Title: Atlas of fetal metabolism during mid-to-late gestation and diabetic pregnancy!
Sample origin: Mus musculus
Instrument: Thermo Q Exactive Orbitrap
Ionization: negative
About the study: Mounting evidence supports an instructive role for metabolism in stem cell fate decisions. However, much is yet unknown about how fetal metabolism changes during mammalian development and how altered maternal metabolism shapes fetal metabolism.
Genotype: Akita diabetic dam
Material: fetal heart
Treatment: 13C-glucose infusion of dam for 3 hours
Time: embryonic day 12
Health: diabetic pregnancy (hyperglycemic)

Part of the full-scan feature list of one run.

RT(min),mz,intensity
0.43,94.9791,3.0e5
1.38,75.0073,3.7e5
1.43,971.5697,1.8e6
1.43,885.5459,1.0e6
1.43,883.5311,8.2e5
1.43,564.3422,6.3e5
1.43,326.1464,3.8e5
1.43,337.3103,3.0e5
1.43,857.5162,2.9e5
1.48,339.1986,2.1e7
1.48,697.2891,1.2e7
1.48,255.1903,2.3e6
1.48,653.2990,2.1e6
1.48,485.1695,1.6e6
1.48,485.3973,1.6e6
1.48,842.5522,1.2e6
1.48,681.2943,1.1e6
1.48,303.1985,9.4e5
1.48,313.0778,9.2e5
1.48,818.5528,7.5e5
1.48,121.3209,6.9e5
1.48,337.2044,6.6e5
1.48,866.5527,6.6e5
1.48,77.4778,5.4e5
1.48,353.1990,5.4e5
1.48,935.4367,5.2e5
1.48,297.2791,5.1e5
1.48,547.3245,5.0e5
1.48,381.2302,4.7e5
1.48,844.5658,4.4e5
1.48,255.2583,3.9e5
1.48,337.1831,3.9e5
1.48,397.2247,3.7e5
1.48,678.2945,3.7e5
1.48,816.5364,3.6e5
1.48,485.5661,3.6e5
1.48,547.4225,3.5e5
1.48,265.1950,3.4e5
1.48,325.3104,3.2e5
1.48,283.3915,3.1e5
